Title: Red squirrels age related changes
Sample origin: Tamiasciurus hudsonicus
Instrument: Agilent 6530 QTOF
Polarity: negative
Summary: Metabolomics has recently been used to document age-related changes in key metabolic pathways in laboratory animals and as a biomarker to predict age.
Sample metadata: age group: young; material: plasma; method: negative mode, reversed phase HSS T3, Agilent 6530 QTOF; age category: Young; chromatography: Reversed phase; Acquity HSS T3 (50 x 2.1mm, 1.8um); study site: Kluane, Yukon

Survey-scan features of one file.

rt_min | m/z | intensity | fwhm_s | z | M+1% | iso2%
23.17 | 780.531 | 1.4e3 | 37 | - | - | -
23.17 | 888.561 | 1.3e3 | 31 | - | - | -
23.17 | 101.024 | 1.2e3 | 75 | - | - | -
23.18 | 119.908 | 2.6e3 | 13 | - | - | -
23.18 | 138.896 | 2.0e3 | 8 | - | - | -
23.18 | 117.929 | 1.4e3 | 50 | - | - | -
23.19 | 333.280 | 2.3e3 | 4 | 1 | 30 | -
23.19 | 494.362 | 1.5e3 | 4 | - | - | -
23.19 | 316.945 | 1.3e3 | 8 | - | - | -
23.19 | 205.839 | 1.3e3 | 6 | - | - | -
23.19 | 207.837 | 1.1e3 | 7 | - | - | -
23.20 | 163.899 | 3.2e3 | 14 | - | - | -
23.20 | 164.926 | 1.6e3 | 26 | - | - | -
23.20 | 165.895 | 1.4e3 | 13 | - | - | -
23.20 | 582.412 | 1.0e3 | 3 | - | - | -
23.20 | 624.424 | 2.4e3 | 3 | 1 | 35 | -
23.22 | 601.208 | 2.5e3 | 6 | 1 | 50 | -
23.22 | 321.230 | 2.3e3 | 4 | - | - | -
23.22 | 587.204 | 2.1e3 | 6 | - | - | -
23.22 | 549.201 | 1.1e3 | 2 | - | - | -
23.23 | 413.208 | 5.1e3 | 5 | - | - | -
23.23 | 446.190 | 5.1e3 | 5 | 1 | 33 | 43
23.23 | 319.241 | 4.6e3 | 4 | 1 | 26 | -
23.23 | 708.464 | 3.8e3 | 4 | 1 | 66 | -
23.23 | 422.229 | 3.7e3 | 15 | - | - | -
23.23 | 460.172 | 3.0e3 | 5 | 1 | 41 | 42
23.23 | 787.465 | 1.3e3 | 4 | - | - | -
23.23 | 542.167 | 1.2e3 | 4 | - | - | -
23.23 | 825.474 | 1.1e3 | 5 | - | - | -
23.23 | 805.434 | 1.0e3 | 3 | 1 | 67 | -
23.24 | 657.506 | 6.0e3 | 3 | 1 | 33 | -
23.24 | 487.229 | 3.7e3 | 4 | 1 | 32 | -
23.24 | 409.210 | 3.6e3 | 4 | - | - | -
23.24 | 932.751 | 3.5e3 | 3 | 1 | 75 | 33
23.24 | 725.492 | 3.1e3 | 3 | 1 | 44 | -
23.24 | 666.455 | 2.8e3 | 3 | 1 | 62 | 26
23.24 | 428.190 | 2.6e3 | 5 | - | - | -
23.24 | 907.728 | 2.4e3 | 3 | 1 | 63 | 62
23.24 | 719.473 | 2.1e3 | 3 | 1 | 47 | 20
23.24 | 684.457 | 1.8e3 | 4 | 1 | 54 | 48
23.24 | 963.760 | 1.6e3 | 3 | 1 | 59 | -
23.24 | 399.195 | 1.5e3 | 3 | - | - | -
23.24 | 398.213 | 1.5e3 | 3 | - | - | -
23.24 | 680.498 | 1.5e3 | 4 | - | - | -
23.24 | 437.199 | 1.5e3 | 4 | - | - | -
23.24 | 715.466 | 1.4e3 | 3 | - | - | -
23.24 | 499.182 | 1.4e3 | 5 | 1 | 46 | -
23.24 | 567.535 | 1.4e3 | 4 | 1 | 45 | -
23.24 | 793.483 | 1.4e3 | 3 | 1 | 55 | -
23.24 | 429.193 | 1.3e3 | 6 | - | - | -
23.24 | 648.477 | 1.2e3 | 2 | - | - | -
23.24 | 418.161 | 1.2e3 | 3 | - | - | -
23.24 | 440.158 | 1.1e3 | 4 | - | - | -
23.24 | 737.450 | 1.1e3 | 3 | - | - | -
23.24 | 284.419 | 1.1e3 | 4 | - | - | -
23.24 | 783.459 | 1.1e3 | 3 | 1 | 50 | -
23.24 | 649.473 | 1.1e3 | 3 | - | - | -
23.24 | 896.774 | 1.1e3 | 3 | - | - | -
23.25 | 411.138 | 4.1e3 | 6 | - | - | -
23.25 | 659.436 | 3.7e3 | 4 | 1 | 36 | 102
23.25 | 481.211 | 2.7e3 | 5 | 1 | 27 | -
23.25 | 471.196 | 2.4e3 | 4 | - | - | -
23.25 | 477.200 | 2.2e3 | 4 | 1 | 26 | 54
23.25 | 409.138 | 2.2e3 | 4 | - | - | -
23.25 | 647.475 | 1.6e3 | 4 | - | - | -
23.25 | 415.134 | 1.2e3 | 5 | - | - | -
23.25 | 393.270 | 1.2e3 | 3 | - | - | -
23.25 | 663.430 | 1.1e3 | 4 | - | - | -
23.25 | 410.202 | 1.1e3 | 5 | - | - | -
23.25 | 110.976 | 1.1e3 | 23 | - | - | -
23.25 | 545.187 | 1.0e3 | 4 | - | - | -
23.25 | 669.461 | 6.0e3 | 4 | 1 | 45 | 51
23.25 | 423.168 | 5.7e3 | 5 | 1 | 27 | 32
23.25 | 470.198 | 4.3e3 | 6 | - | - | -
23.25 | 413.135 | 3.3e3 | 4 | - | - | -
23.25 | 555.213 | 1.5e3 | 5 | - | - | -
23.26 | 435.198 | 1.5e3 | 5 | - | - | -
23.26 | 549.197 | 1.4e3 | 3 | - | - | -
23.26 | 454.223 | 1.3e3 | 6 | - | - | -
23.26 | 517.144 | 1.2e3 | 3 | - | - | -
23.26 | 615.187 | 1.1e3 | 6 | - | - | -
23.26 | 617.185 | 1.1e3 | 5 | - | - | -
23.27 | 593.358 | 2.6e3 | 4 | - | - | -
23.27 | 588.207 | 1.1e3 | 6 | - | - | -
23.27 | 818.559 | 1.1e3 | 3 | - | - | -
23.27 | 449.314 | 1.0e3 | 32 | - | - | -
23.28 | 593.365 | 2.8e3 | 3 | - | - | -
23.28 | 603.391 | 2.2e3 | 3 | - | - | -
23.29 | 325.311 | 1.0e3 | 4 | - | - | -
23.30 | 182.901 | 1.4e3 | 4 | - | - | -
23.30 | 428.185 | 1.2e3 | 6 | - | - | -
23.30 | 536.374 | 4.1e3 | 4 | 1 | 33 | -
23.30 | 372.303 | 1.6e3 | 4 | - | - | -
23.31 | 614.395 | 4.3e3 | 4 | 1 | 41 | 35
23.31 | 482.233 | 3.7e3 | 3 | 1 | 47 | -
23.31 | 692.415 | 3.6e3 | 4 | 1 | 36 | -
23.31 | 359.296 | 2.0e3 | 3 | 1 | 28 | -
23.31 | 447.184 | 1.7e3 | 3 | - | - | -
23.31 | 377.269 | 1.6e3 | 4 | - | - | -
23.31 | 449.183 | 1.4e3 | 3 | - | - | -
23.31 | 682.387 | 1.3e3 | 4 | - | - | -
23.31 | 438.207 | 1.3e3 | 5 | - | - | -
23.31 | 459.218 | 1.2e3 | 4 | - | - | -
23.31 | 472.205 | 1.1e3 | 3 | - | - | -
23.32 | 311.293 | 2.4e3 | 3 | - | - | -
23.32 | 760.402 | 1.2e3 | 4 | 1 | 57 | -
23.32 | 482.327 | 1.1e3 | 7 | - | - | -
23.32 | 381.256 | 1.0e3 | 5 | - | - | -
23.34 | 348.947 | 1.3e3 | 6 | - | - | -
23.35 | 102.945 | 2.2e3 | 9 | - | - | -
23.35 | 930.541 | 1.3e3 | 42 | - | - | -
23.36 | 650.440 | 2.8e3 | 4 | 1 | 40 | -
23.36 | 134.865 | 2.5e3 | 12 | - | - | -
23.38 | 860.559 | 1.6e3 | 8 | - | - | -
23.39 | 846.583 | 2.0e3 | 4 | 1 | 56 | -
23.40 | 717.514 | 1.0e3 | 3 | 1 | 31 | -
23.41 | 102.949 | 2.8e3 | 8 | - | - | -
23.42 | 997.525 | 1.0e3 | 29 | 1 | 60 | -
23.42 | 763.557 | 1.0e3 | 3 | - | - | -
23.43 | 159.946 | 1.5e3 | 20 | - | - | -
23.44 | 573.384 | 1.1e3 | 3 | - | - | -
23.44 | 910.569 | 9.9e2 | 4 | 1 | 59 | -
23.45 | 297.279 | 2.2e3 | 3 | 1 | 24 | -
23.45 | 348.952 | 1.4e3 | 6 | - | - | -
23.45 | 221.902 | 1.1e3 | 7 | - | - | -
23.46 | 433.235 | 3.0e3 | 34 | - | - | -
23.47 | 583.373 | 2.9e3 | 4 | 1 | 37 | 40
23.47 | 593.406 | 2.0e3 | 5 | - | - | -
23.48 | 457.233 | 2.2e3 | 22 | - | - | -
23.48 | 705.521 | 1.5e3 | 3 | - | - | -
23.48 | 561.378 | 1.5e3 | 4 | - | - | -
23.49 | 735.525 | 1.3e3 | 4 | 1 | 66 | -
23.50 | 505.332 | 3.0e3 | 3 | - | - | -
23.50 | 495.305 | 1.8e3 | 4 | - | - | -
23.50 | 591.277 | 1.7e3 | 3 | - | - | -
23.50 | 716.492 | 1.2e3 | 3 | 1 | 60 | -
23.50 | 316.938 | 1.1e3 | 12 | - | - | -
23.51 | 638.438 | 2.3e3 | 5 | 1 | 44 | -
23.53 | 148.932 | 1.6e3 | 4 | - | - | -
23.53 | 785.541 | 1.0e3 | 3 | - | - | -
23.54 | 929.537 | 2.4e3 | 60 | - | - | -
23.55 | 627.403 | 1.3e3 | 4 | 1 | 64 | 68
23.55 | 142.928 | 1.0e3 | 23 | - | - | -
23.55 | 132.942 | 2.1e3 | 44 | - | - | -
23.55 | 619.421 | 1.7e3 | 5 | 1 | 38 | -
23.55 | 609.394 | 1.1e3 | 3 | - | - | -
23.56 | 597.356 | 1.4e3 | 2 | - | - | -
23.56 | 925.509 | 1.1e3 | 13 | - | - | -
23.56 | 607.392 | 1.0e3 | 2 | - | - | -
23.57 | 652.456 | 1.9e3 | 3 | 1 | 42 | -
23.57 | 164.926 | 1.5e3 | 28 | - | - | -
23.59 | 134.889 | 3.9e3 | 5 | - | - | -
23.59 | 238.932 | 1.2e3 | 61 | - | - | -
23.59 | 140.896 | 1.0e3 | 14 | - | - | -
23.60 | 934.611 | 1.5e3 | 3 | 1 | 58 | -
23.60 | 924.585 | 1.4e3 | 3 | - | - | -
23.60 | 761.546 | 1.4e3 | 5 | 1 | 60 | -
23.60 | 102.946 | 2.5e3 | 13 | - | - | -
23.60 | 846.578 | 2.0e3 | 3 | 1 | 63 | -
23.60 | 741.524 | 1.2e3 | 9 | - | - | -
23.61 | 768.539 | 3.1e3 | 4 | 1 | 49 | 53
23.61 | 751.557 | 2.4e3 | 3 | 1 | 56 | -
23.61 | 732.559 | 1.3e3 | 3 | 1 | 48 | -
23.61 | 736.512 | 1.0e3 | 4 | - | - | -
23.62 | 778.570 | 1.9e3 | 3 | - | - | -
23.63 | 813.659 | 1.1e3 | 3 | 1 | 61 | -
23.64 | 555.441 | 2.3e3 | 12 | 1 | 50 | -
23.65 | 145.926 | 2.6e3 | 43 | - | - | -
23.65 | 489.214 | 1.3e3 | 26 | - | - | -
23.65 | 860.539 | 1.0e3 | 12 | - | - | -
23.65 | 184.898 | 1.7e3 | 26 | - | - | -
23.65 | 159.947 | 1.5e3 | 9 | - | - | -
23.65 | 483.327 | 1.2e3 | 36 | - | - | -
23.66 | 709.505 | 4.0e3 | 4 | 1 | 41 | 51
23.66 | 484.250 | 3.3e3 | 3 | - | - | -
23.66 | 787.523 | 2.9e3 | 4 | 1 | 50 | -
23.66 | 459.229 | 1.8e3 | 4 | - | - | -
23.66 | 379.278 | 1.4e3 | 2 | - | - | -
23.66 | 440.221 | 1.3e3 | 3 | - | - | -
23.66 | 777.493 | 1.2e3 | 5 | - | - | -
23.66 | 739.516 | 1.1e3 | 4 | - | - | -
23.66 | 817.539 | 1.0e3 | 4 | - | - | -
23.67 | 749.546 | 4.7e3 | 4 | 1 | 53 | -
23.67 | 485.263 | 1.9e3 | 4 | - | - | -
23.67 | 221.905 | 1.5e3 | 22 | - | - | -
23.67 | 449.196 | 1.3e3 | 3 | - | - | -
23.67 | 792.538 | 1.1e3 | 6 | 1 | 51 | -
23.67 | 855.509 | 1.1e3 | 3 | 1 | 72 | -
23.69 | 482.332 | 1.3e3 | 20 | - | - | -
23.70 | 858.523 | 5.5e3 | 29 | - | - | -
23.70 | 564.403 | 1.8e3 | 4 | - | - | -
23.70 | 925.507 | 1.3e3 | 18 | 1 | 64 | -
23.70 | 117.927 | 1.1e3 | 3 | - | - | -
23.70 | 619.431 | 1.5e3 | 4 | 1 | 43 | -
23.70 | 130.877 | 1.3e3 | 37 | - | - | -
23.71 | 642.428 | 2.8e3 | 4 | 1 | 46 | 53
23.71 | 720.446 | 2.1e3 | 3 | - | - | -
23.72 | 128.881 | 1.4e3 | 40 | - | - | -
23.73 | 752.543 | 2.5e3 | 4 | 1 | 49 | 53
23.73 | 182.900 | 2.4e3 | 38 | - | - | -
